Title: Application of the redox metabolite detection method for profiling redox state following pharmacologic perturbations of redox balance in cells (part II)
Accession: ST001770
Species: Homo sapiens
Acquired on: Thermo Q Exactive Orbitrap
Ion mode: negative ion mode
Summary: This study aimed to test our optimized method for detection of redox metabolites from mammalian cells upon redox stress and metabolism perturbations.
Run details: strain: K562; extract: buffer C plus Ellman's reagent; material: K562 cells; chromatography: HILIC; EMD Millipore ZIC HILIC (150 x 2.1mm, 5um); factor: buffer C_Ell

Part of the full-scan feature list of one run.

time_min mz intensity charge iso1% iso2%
3.02 187.098 1.1e5 - - -
3.02 322.981 8.8e4 - - -
3.02 88.004 7.6e4 - - -
3.02 255.051 7.3e4 - - -
3.02 111.020 6.9e4 - - -
3.02 481.068 6.5e4 - - -
3.02 168.050 6.4e4 - - -
3.02 144.976 5.9e4 - - -
3.05 122.995 3.9e5 - - -
3.05 189.068 2.3e5 - - -
3.05 165.078 1.5e5 - - -
3.05 262.166 6.9e4 - - -
3.05 132.929 6.5e4 - - -
3.05 482.052 6.1e4 - - -
3.07 275.980 1.5e5 - - -
3.07 245.093 6.2e4 - - -
3.09 328.152 2.7e5 1 23 -
3.09 415.009 1.8e5 1 23 -
3.09 130.931 1.2e5 - - -
3.09 200.166 9.4e4 - - -
3.09 218.985 8.6e4 - - -
3.09 137.036 8.5e4 - - -
3.09 368.966 8.0e4 - - -
3.09 244.155 7.7e4 - - -
3.09 306.156 7.6e4 - - -
3.09 390.139 6.9e4 - - -
3.09 598.213 6.8e4 - - -
3.09 327.181 6.1e4 - - -
3.11 366.970 9.3e5 - - -
3.13 165.019 4.0e5 - - -
3.13 179.000 2.5e5 - - -
3.13 365.082 1.9e5 1 31 -
3.13 415.024 1.7e5 - - -
3.13 117.019 1.6e5 - - -
3.13 123.902 1.5e5 - - -
3.13 149.000 1.5e5 - - -
3.13 165.997 1.4e5 - - -
3.13 143.916 1.1e5 - - -
3.13 379.144 8.6e4 - - -
3.13 391.005 8.4e4 - - -
3.13 298.003 8.1e4 - - -
3.13 332.992 7.0e4 - - -
3.13 224.986 7.0e4 - - -
3.13 98.025 6.7e4 - - -
3.13 90.971 6.5e4 - - -
3.14 639.198 9.0e4 1 53 -
3.16 117.056 6.6e5 - - -
3.16 178.983 2.2e5 - - -
3.16 198.990 1.8e5 - - -
3.16 105.936 1.3e5 - - -
3.16 521.992 1.2e5 - - -
3.16 206.047 9.8e4 - - -
3.16 533.992 9.5e4 - - -
3.16 323.909 9.3e4 - - -
3.16 161.046 8.0e4 - - -
3.16 249.150 7.2e4 - - -
3.16 167.005 6.1e4 - - -
3.16 88.264 6.1e4 - - -
3.16 600.025 5.9e4 - - -
3.20 176.021 1.1e6 2 17 -
3.20 375.032 7.4e5 1 22 -
3.20 378.989 4.5e5 1 23 11
3.20 288.109 3.4e5 1 16 12
3.20 729.091 1.8e5 - - -
3.20 199.983 1.3e5 - - -
3.20 564.139 7.3e4 - - -
3.20 307.989 6.7e4 - - -
3.20 102.056 6.6e4 - - -
3.20 79.957 6.1e4 - - -
3.22 599.021 1.6e5 - - -
3.23 176.039 8.9e5 - - -
3.23 342.097 6.9e5 - - -
3.23 127.030 3.0e5 - - -
3.23 179.992 2.2e5 - - -
3.23 353.072 2.0e5 - - -
3.23 490.882 1.5e5 1 25 -
3.23 343.095 1.2e5 - - -
3.23 459.327 1.2e5 - - -
3.23 262.919 9.1e4 - - -
3.23 414.920 9.0e4 - - -
3.23 227.104 7.7e4 - - -
3.23 139.023 7.3e4 - - -
3.23 353.020 7.3e4 - - -
3.23 142.051 6.7e4 - - -
3.23 844.578 6.1e4 - - -
3.25 223.985 7.5e5 - - -
3.25 448.966 4.6e5 - - -
3.25 686.208 2.0e5 1 32 9
3.27 396.999 8.3e5 1 18 -
3.27 322.908 6.7e5 - - -
3.27 151.964 6.0e5 - - -
3.27 168.966 2.7e5 - - -
3.27 480.892 2.0e5 1 16 32
3.27 144.067 1.9e5 - - -
3.27 287.998 1.1e5 - - -
3.27 228.205 1.0e5 - - -
3.27 315.079 8.8e4 - - -
3.27 181.051 7.8e4 - - -
3.27 226.054 6.3e4 - - -
3.27 83.014 6.2e4 - - -
3.30 152.971 8.4e5 - - -
3.30 260.923 6.2e5 - - -
3.30 290.979 4.4e5 1 24 -
3.30 224.978 4.4e5 - - -
3.30 392.986 4.1e5 1 14 4
3.30 216.933 3.5e5 - - -
3.30 85.030 2.4e5 - - -
3.30 373.084 1.5e5 - - -
3.30 449.970 1.4e5 - - -
3.30 242.013 1.4e5 - - -
3.30 309.108 1.3e5 - - -
3.30 575.092 1.3e5 - - -
3.30 177.997 1.1e5 - - -
3.30 458.876 1.0e5 - - -
3.30 301.996 7.0e4 - - -
3.30 257.030 6.8e4 - - -
3.32 462.901 1.6e5 1 15 -
3.34 204.981 3.4e5 - - -
3.34 122.007 1.9e5 - - -
3.34 267.124 1.8e5 1 6 -
3.34 262.974 1.5e5 - - -
3.34 336.328 1.4e5 - - -
3.34 211.061 1.4e5 - - -
3.34 130.087 1.1e5 - - -
3.34 96.977 8.8e4 - - -
3.34 220.147 8.5e4 - - -
3.34 185.082 8.2e4 - - -
3.34 493.998 6.8e4 - - -
3.36 363.109 1.9e5 - - -
3.38 150.986 9.7e5 - - -
3.38 111.009 3.0e5 - - -
3.38 229.130 2.5e5 - - -
3.38 191.020 2.4e5 - - -
3.38 270.008 2.0e5 - - -
3.38 465.901 2.0e5 - - -
3.38 101.024 1.4e5 - - -
3.38 71.014 1.3e5 - - -
3.38 185.112 1.3e5 - - -
3.38 365.952 9.8e4 - - -
3.38 232.119 9.0e4 - - -
3.38 230.138 8.3e4 - - -
3.38 246.989 8.0e4 - - -
3.38 329.095 7.1e4 - - -
3.38 353.098 6.9e4 - - -
3.38 367.097 6.7e4 - - -
3.38 254.221 6.3e4 - - -
3.41 398.952 8.0e5 1 13 -
3.41 167.989 7.1e5 - - -
3.41 89.024 4.1e5 - - -
3.41 276.980 3.4e5 - - -
3.41 267.091 3.3e5 - - -
3.41 117.019 2.9e5 - - -
3.41 226.018 2.8e5 - - -
3.41 200.966 2.6e5 - - -
3.41 161.009 1.7e5 - - -
3.41 321.985 1.6e5 - - -
3.41 168.013 1.5e5 - - -
3.41 133.058 1.3e5 - - -
3.41 158.127 1.1e5 - - -
3.41 242.176 1.1e5 - - -
3.41 309.119 8.1e4 - - -
3.41 320.101 7.1e4 - - -
3.45 124.991 1.1e6 - - -
3.45 351.103 9.8e5 - - -
3.45 685.205 5.8e5 - - -
3.45 275.988 5.1e5 - - -
3.45 307.961 2.9e5 - - -
3.45 167.994 2.8e5 - - -
3.45 552.936 2.6e5 - - -
3.45 151.999 1.7e5 - - -
3.45 256.092 1.5e5 - - -
3.45 488.912 1.3e5 - - -
3.45 404.166 1.1e5 - - -
3.45 277.120 8.3e4 - - -
3.45 223.029 8.1e4 - - -
3.45 301.996 7.3e4 - - -
3.48 170.995 3.8e5 - - -
3.48 400.949 2.8e5 - - -
3.48 265.148 1.1e5 - - -
3.48 464.893 1.1e5 - - -
3.48 277.976 1.0e5 - - -
3.48 350.976 9.9e4 - - -
3.48 340.204 9.6e4 - - -
3.48 319.598 9.4e4 - - -
3.48 375.940 9.4e4 - - -
3.50 450.916 1.1e5 - - -
3.52 255.089 6.9e5 - - -
3.52 138.968 6.3e5 - - -
3.52 109.987 4.2e5 - - -
3.52 426.703 2.0e5 - - -
3.52 264.161 1.6e5 - - -
3.52 309.959 1.5e5 - - -
3.52 398.002 1.2e5 - - -
3.54 427.910 2.0e5 - - -
3.55 91.022 9.9e5 - - -
3.55 111.020 7.8e5 - - -
3.55 128.035 6.4e5 - - -
3.55 152.982 4.7e5 - - -
3.55 138.056 2.4e5 - - -
3.55 293.953 2.4e5 - - -
3.55 449.922 2.1e5 - - -
3.55 638.028 1.8e5 - - -
3.55 294.969 1.5e5 - - -
3.55 322.969 1.3e5 - - -
3.59 150.056 7.8e5 - - -
3.59 186.965 5.1e5 - - -
3.59 229.135 4.5e5 - - -
3.59 342.599 4.0e5 - - -
3.59 157.962 4.0e5 - - -
3.59 84.975 3.9e5 - - -
3.59 231.990 2.1e5 - - -
3.59 281.089 2.0e5 - - -
3.59 312.172 1.7e5 - - -
3.59 296.956 1.2e5 - - -
3.61 427.970 1.9e5 - - -
3.63 426.899 9.8e5 - - -
3.63 155.976 9.0e5 - - -
3.63 155.963 8.9e5 - - -
3.63 302.967 6.9e5 - - -
3.63 308.116 6.5e5 - - -
3.63 384.943 5.5e5 - - -
3.63 527.864 4.7e5 - - -
3.63 322.980 3.9e5 - - -
3.63 335.947 3.7e5 - - -
3.63 111.986 3.6e5 - - -
3.63 297.153 3.5e5 - - -
3.63 231.955 2.4e5 - - -
3.66 152.983 8.9e5 - - -
3.66 187.960 8.7e5 - - -
3.66 92.014 8.6e5 - - -
3.66 184.953 8.3e5 - - -
3.66 113.960 7.7e5 - - -
3.66 152.995 6.4e5 - - -
3.66 268.046 4.8e5 - - -
3.66 92.998 4.2e5 - - -
3.66 528.859 3.6e5 - - -
3.66 404.930 3.5e5 - - -
3.66 427.002 1.9e5 - - -
3.66 326.188 1.9e5 - - -
3.66 235.170 1.4e5 - - -
3.68 426.977 9.2e5 - - -
3.70 141.955 5.9e5 - - -
3.70 95.014 5.6e5 - - -
3.70 200.956 3.8e5 - - -
3.70 155.988 3.8e5 - - -
3.73 139.964 1.0e6 - - -
3.73 153.007 7.3e5 - - -
3.73 108.995 6.9e5 - - -
3.73 366.970 6.9e5 - - -
3.73 106.736 6.1e5 - - -
3.73 136.994 6.0e5 - - -
3.73 190.970 4.5e5 - - -
3.73 188.953 4.3e5 - - -
3.73 308.960 4.3e5 - - -
3.73 291.097 3.7e5 - - -
3.73 154.996 3.4e5 - - -
3.73 426.707 2.9e5 - - -
3.73 83.991 2.9e5 - - -
3.73 263.955 2.1e5 - - -
3.77 844.898 9.9e5 - - -
3.77 184.970 9.3e5 - - -
3.77 108.975 6.1e5 - - -
3.77 230.962 5.0e5 - - -
3.77 140.971 4.3e5 - - -
3.77 120.009 4.2e5 - - -
3.77 279.233 3.5e5 - - -
3.80 109.983 7.4e5 - - -
3.84 290.105 8.8e5 - - -
3.91 306.967 9.4e5 - - -
3.94 184.023 1.0e6 - - -
4.03 395.941 8.3e5 - - -
4.07 234.985 3.4e5 - - -
4.46 396.040 4.8e5 - - -
4.60 258.497 4.9e5 - - -
4.76 395.038 8.0e5 - - -
4.79 260.969 9.1e5 - - -
4.79 255.233 8.6e5 - - -
4.83 212.018 9.5e5 - - -
4.83 396.934 6.6e5 - - -
4.83 258.091 5.6e5 - - -
4.86 80.965 5.2e5 - - -
4.86 394.872 4.2e5 - - -
4.86 241.974 3.7e5 - - -
4.90 129.019 9.6e5 - - -
4.90 306.967 7.0e5 - - -
4.90 144.067 6.4e5 - - -
4.90 227.202 5.5e5 - - -
4.90 283.264 4.8e5 - - -
4.90 258.016 4.5e5 - - -
4.90 417.951 3.8e5 - - -
4.93 394.762 5.0e5 - - -
4.93 594.980 3.2e5 - - -
4.93 339.200 3.1e5 - - -
4.97 232.986 9.5e5 - - -
4.97 157.124 8.9e5 - - -
4.97 395.053 6.7e5 - - -
4.97 154.997 4.4e5 - - -
4.97 173.007 4.3e5 - - -
4.97 592.002 4.1e5 - - -
4.97 372.958 3.9e5 - - -
5.00 395.015 5.0e5 - - -
5.04 274.006 5.5e5 - - -
5.04 278.013 4.9e5 - - -
5.04 495.893 2.5e5 - - -
5.04 367.007 2.4e5 - - -
5.06 365.992 6.5e5 - - -
5.08 81.046 5.4e5 - - -
5.08 139.985 4.4e5 - - -
5.08 394.755 4.2e5 - - -
5.08 199.171 3.9e5 - - -
5.09 394.893 1.7e5 - - -
5.11 103.040 1.1e6 - - -
5.11 311.169 6.9e5 - - -
5.11 814.923 6.6e5 - - -
5.11 196.041 6.5e5 - - -
5.11 180.993 6.4e5 - - -
5.11 214.010 5.2e5 - - -
5.11 187.023 5.0e5 - - -
5.11 226.084 4.4e5 - - -
5.11 171.103 3.0e5 - - -
5.11 257.871 2.8e5 - - -
5.11 395.031 2.7e5 - - -
5.11 258.008 2.5e5 - - -
5.11 297.153 1.7e5 - - -
5.15 281.249 1.1e6 1 22 -
5.15 84.333 5.1e5 - - -
5.15 122.001 3.9e5 - - -
5.15 625.952 3.4e5 - - -
5.15 297.047 2.5e5 - - -
5.15 271.035 2.1e5 - - -
5.15 394.880 2.1e5 - - -
5.15 84.443 1.9e5 - - -
5.17 290.013 2.7e5 - - -
5.18 91.040 5.7e5 - - -
5.18 316.040 4.5e5 - - -
5.18 231.012 3.8e5 - - -
5.18 76.970 2.3e5 - - -
5.18 90.750 1.6e5 - - -
5.18 253.217 1.5e5 - - -
5.18 248.003 1.0e5 - - -
5.22 761.971 1.0e6 - - -
5.22 230.019 4.1e5 - - -
5.22 820.576 2.8e5 - - -
5.22 164.989 2.8e5 - - -
5.22 118.005 2.5e5 - - -
5.22 256.237 2.2e5 - - -
5.22 244.008 2.0e5 - - -
5.22 84.444 1.8e5 - - -
5.22 328.046 1.6e5 - - -
5.25 200.010 5.8e5 - - -
5.25 275.029 2.8e5 - - -
5.25 169.098 2.3e5 - - -
5.25 395.046 1.7e5 - - -
5.25 394.909 1.3e5 - - -
5.25 232.008 1.0e5 - - -
5.29 247.011 3.7e5 - - -
5.29 220.179 3.0e5 - - -
5.29 228.025 2.7e5 - - -
5.29 233.155 2.5e5 - - -
5.29 279.233 2.1e5 - - -
5.29 225.034 1.4e5 - - -
5.29 418.943 1.1e5 - - -
5.29 312.172 9.8e4 - - -
5.31 269.249 1.0e5 - - -
5.32 91.022 1.0e6 - - -
5.32 780.953 7.7e5 1 56 -
5.32 73.030 7.5e5 - - -
5.32 130.083 6.8e5 - - -
5.32 131.084 5.1e5 - - -
5.32 834.906 3.5e5 - - -
5.32 101.061 3.3e5 - - -
5.32 425.990 2.2e5 - - -
5.32 80.779 2.1e5 - - -
5.32 116.035 2.0e5 - - -
5.32 246.024 1.8e5 - - -
5.32 241.218 1.6e5 - - -
5.32 227.998 1.6e5 - - -
5.32 563.008 1.5e5 - - -
5.32 606.054 1.3e5 - - -
5.32 265.058 1.1e5 - - -
5.34 586.994 9.0e5 1 32 -
5.36 555.022 1.0e6 1 24 -
5.36 462.919 5.1e5 1 23 -
5.36 339.201 3.7e5 - - -
5.36 363.017 3.5e5 - - -
5.36 802.934 3.3e5 - - -
5.36 87.045 2.7e5 - - -
5.36 80.780 2.7e5 - - -
5.36 286.920 2.1e5 - - -
5.36 306.968 9.5e4 - - -
5.36 499.971 8.7e4 - - -
5.38 294.994 1.0e5 - - -
5.40 147.030 5.4e5 - - -
5.40 80.965 3.0e5 - - -
5.40 748.981 2.5e5 - - -
5.40 458.903 2.0e5 - - -
5.40 263.023 1.5e5 - - -
5.40 264.161 1.4e5 - - -
5.40 311.995 1.2e5 - - -
5.40 391.034 1.2e5 - - -
